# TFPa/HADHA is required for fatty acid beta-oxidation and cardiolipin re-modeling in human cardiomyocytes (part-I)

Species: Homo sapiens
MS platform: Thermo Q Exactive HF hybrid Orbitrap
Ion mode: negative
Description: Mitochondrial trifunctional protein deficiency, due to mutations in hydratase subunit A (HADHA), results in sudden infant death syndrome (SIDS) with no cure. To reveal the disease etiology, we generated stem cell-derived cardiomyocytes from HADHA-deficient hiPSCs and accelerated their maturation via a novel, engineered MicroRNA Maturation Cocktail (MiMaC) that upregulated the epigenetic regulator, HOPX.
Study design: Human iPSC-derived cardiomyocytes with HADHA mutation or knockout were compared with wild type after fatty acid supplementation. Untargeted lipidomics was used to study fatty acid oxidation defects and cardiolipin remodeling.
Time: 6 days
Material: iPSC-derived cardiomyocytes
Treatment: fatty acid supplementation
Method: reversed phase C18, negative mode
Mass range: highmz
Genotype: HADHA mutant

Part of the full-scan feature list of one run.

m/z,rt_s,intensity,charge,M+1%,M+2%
1393.7046,252,5.7e4,1,80,38
1264.7213,252,3.2e4,1,68,31
1544.8713,252,2.7e4,1,73,-
1603.0050,252,1.8e4,1,95,-
1247.7248,253,8.8e4,1,82,32
1201.7180,253,6.8e4,1,76,44
1618.0797,253,6.6e4,1,78,75
1386.9352,253,6.1e4,1,86,-
1595.0580,253,5.1e4,1,58,-
1772.1084,253,4.2e4,1,95,48
1544.0407,253,4.2e4,1,84,-
1669.0482,253,4.0e4,1,44,-
1640.0646,253,4.0e4,1,70,85
1582.0389,253,3.1e4,-,-,-
1329.7277,253,3.1e4,1,70,27
1283.7222,253,3.0e4,1,77,-
1541.0445,253,3.0e4,1,97,-
1740.0263,253,2.9e4,1,99,-
1606.0291,253,2.6e4,-,-,-
1704.0646,253,2.4e4,1,88,103
1502.0518,253,2.3e4,1,57,-
1794.0913,253,2.2e4,1,99,64
1520.0419,253,2.2e4,1,109,-
1750.0582,253,2.2e4,1,94,-
1272.8507,253,2.1e4,1,89,55
1680.0718,253,2.0e4,-,-,-
1298.8788,253,1.8e4,1,72,-
1747.0925,253,1.5e4,-,-,-
1647.0857,253,8.5e4,1,47,17
1474.0871,253,7.8e4,-,-,-
1560.0585,253,7.1e4,-,-,-
1568.0566,253,6.1e4,-,-,-
1668.0732,253,5.1e4,-,-,-
1343.7443,253,5.1e4,1,61,25
1584.0565,253,4.7e4,-,-,-
1764.0766,253,4.3e4,-,-,-
1586.0122,253,3.2e4,1,89,-
1766.0859,253,2.5e4,-,-,-
1623.0952,253,2.2e4,-,-,-
1420.0730,253,2.1e4,-,-,-
1533.0411,253,2.0e4,1,104,-
1689.9920,253,1.9e4,-,-,-
1576.0816,253,1.8e4,-,-,-
1579.9789,253,1.7e4,-,-,-
1712.9943,253,1.7e4,-,-,-
1698.0311,253,1.5e4,1,108,-
1547.8383,253,3.8e4,1,115,55
1264.7385,253,1.9e4,-,-,-
1649.9965,253,1.9e4,1,88,-
1588.0151,253,1.6e4,-,-,-
1628.0119,254,9.1e4,1,96,86
1655.0423,254,8.3e4,-,-,-
1475.0911,254,7.3e4,1,44,-
1559.0537,254,6.5e4,-,-,-
1583.0505,254,5.2e4,-,-,-
1548.3125,254,5.1e4,1,104,47
1569.0535,254,4.5e4,-,-,-
1567.0601,254,4.4e4,-,-,-
1561.0632,254,4.2e4,1,46,-
1575.0801,254,4.1e4,-,-,-
1590.0462,254,3.9e4,-,-,-
1686.0947,254,3.8e4,-,-,-
1388.9402,254,3.6e4,-,-,-
1674.0362,254,3.3e4,1,112,77
1638.0454,254,3.1e4,1,112,-
1621.0850,254,3.1e4,1,80,-
1581.0350,254,2.8e4,-,-,-
1643.0864,254,2.6e4,-,-,-
1605.0226,254,2.5e4,-,-,-
1672.0994,254,2.4e4,-,-,-
1297.8772,254,2.4e4,-,-,-
1720.0490,254,2.4e4,-,-,-
1756.1179,254,2.0e4,1,125,-
1549.3804,254,2.0e4,1,46,-
1624.1046,254,2.0e4,1,77,-
1737.0419,254,2.0e4,-,-,-
1649.0189,254,1.7e4,-,-,-
1690.9965,254,1.6e4,1,68,-
1759.0589,254,1.5e4,-,-,-
1592.0385,254,1.0e5,1,80,69
1666.0814,254,9.1e4,1,102,-
1477.0469,254,7.7e4,-,-,-
1765.0796,254,4.5e4,-,-,-
1611.0763,254,4.1e4,1,87,-
1734.0688,254,4.1e4,1,98,47
1479.0571,254,3.6e4,-,-,-
1728.0505,254,3.4e4,1,94,67
1501.0479,254,2.7e4,-,-,-
1421.0763,254,2.5e4,1,54,-
1535.0396,254,2.1e4,1,49,-
1709.9950,254,1.8e4,-,-,-
1577.0848,254,1.7e4,1,92,-
1543.0473,254,1.6e4,-,-,-
1712.0055,254,1.5e4,-,-,-
1556.0933,254,1.5e4,1,90,-
1614.0212,254,1.7e4,1,87,-
1673.1006,254,1.7e4,-,-,-
1478.0524,254,7.1e4,-,-,-
1752.0564,254,1.6e4,1,82,-
1749.0917,255,1.8e4,-,-,-
